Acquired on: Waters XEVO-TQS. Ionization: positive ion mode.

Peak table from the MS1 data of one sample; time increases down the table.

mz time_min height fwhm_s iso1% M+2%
375.082 17.33 9.4e6 51 - -
304.100 17.33 9.1e6 6 - -
532.087 17.33 8.8e6 14 - -
255.136 17.33 8.6e6 40 - -
531.895 17.33 8.2e6 33 - -
399.852 17.33 8.1e6 57 - -
144.536 17.33 8.0e6 23 - -
82.963 17.33 7.9e6 15 - -
135.191 17.33 7.6e6 20 - -
133.271 17.33 7.4e6 38 - -
540.215 17.34 1.0e7 50 - -
540.279 17.34 9.5e6 106 - -
255.072 17.34 8.1e6 32 - -
254.880 17.34 7.7e6 11 - -
68.882 17.34 7.7e6 19 - -
134.679 17.34 7.2e6 10 - -
88.723 17.36 9.4e6 9 - -
428.142 17.36 9.2e6 69 - -
144.472 17.36 9.0e6 13 - -
91.283 17.36 8.8e6 24 - -
68.946 17.36 8.4e6 9 - -
554.232 17.36 7.9e6 112 - -
260.833 17.36 7.0e6 8 - -
394.860 17.38 9.7e6 12 - -
292.579 17.38 9.2e6 6 - -
135.895 17.38 8.9e6 56 - -
399.980 17.38 8.7e6 38 - -
89.043 17.38 8.6e6 17 - -
374.762 17.38 8.5e6 42 - -
254.752 17.38 8.2e6 29 - -
59.345 17.38 7.6e6 8 - -
293.411 17.39 9.5e6 59 - -
551.032 17.39 8.5e6 8 - -
304.164 17.39 8.3e6 12 - -
135.639 17.39 7.9e6 23 - -
261.089 17.39 7.1e6 10 - -
374.698 17.41 1.0e7 45 - -
399.788 17.41 9.4e6 40 - -
366.633 17.41 9.4e6 12 - -
428.078 17.41 9.3e6 72 - -
427.950 17.41 9.1e6 67 - -
395.244 17.41 7.7e6 30 - -
90.579 17.43 9.6e6 146 - -
261.025 17.43 8.3e6 11 - -
68.818 17.43 8.2e6 21 - -
194.908 17.43 7.9e6 104 - -
303.908 17.44 7.8e6 5 - -
260.897 17.44 6.9e6 10 - -
90.515 17.46 8.1e6 12 - -
375.274 17.46 7.8e6 8 - -
122.774 17.46 7.4e6 11 - -
104.852 17.46 7.2e6 13 - -
497.972 17.46 7.0e6 6 - -
254.624 17.46 6.8e6 10 - -
109.141 17.48 9.8e6 46 - -
428.334 17.48 8.9e6 36 - -
554.168 17.48 7.8e6 10 - -
82.643 17.48 7.6e6 10 - -
394.924 17.49 9.4e6 23 - -
400.236 17.49 9.1e6 70 - -
428.398 17.49 8.8e6 50 - -
136.151 17.49 8.3e6 9 - -
88.915 17.49 7.9e6 31 - -
134.871 17.49 7.9e6 8 - -
355.368 17.49 6.2e6 7 - -
551.224 17.51 9.9e6 5 - -
428.014 17.51 9.6e6 47 - -
428.206 17.51 9.3e6 60 - -
146.520 17.51 8.8e6 26 - -
123.158 17.51 8.7e6 10 - -
69.074 17.51 7.3e6 10 - -
124.950 17.51 7.3e6 9 - -
83.219 17.51 6.8e6 6 - -
442.095 17.51 6.7e6 8 - -
213.661 17.53 1.0e7 70 - -
88.659 17.53 8.3e6 7 - -
71.058 17.53 8.2e6 13 - -
255.008 17.54 8.9e6 60 - -
354.856 17.54 8.6e6 12 - -
135.767 17.54 8.6e6 6 - -
354.792 17.54 7.3e6 10 - -
375.338 17.54 7.2e6 6 - -
553.208 17.56 8.8e6 9 - -
81.234 17.56 8.6e6 13 - -
132.567 17.56 8.5e6 32 - -
69.010 17.56 8.4e6 9 - -
194.972 17.56 8.2e6 102 - -
70.738 17.56 8.1e6 20 - -
108.885 17.58 1.0e7 20 - -
255.072 17.58 9.2e6 9 - -
326.758 17.58 8.8e6 6 - -
393.259 17.59 9.2e6 14 - -
150.296 17.59 8.6e6 20 - -
352.680 17.59 8.4e6 11 - -
134.999 17.59 7.1e6 7 - -
427.694 17.61 9.7e6 79 - -
83.155 17.61 8.9e6 22 - -
195.036 17.61 8.3e6 9 - -
553.464 17.63 1.1e7 19 - -
89.171 17.63 9.4e6 15 - -
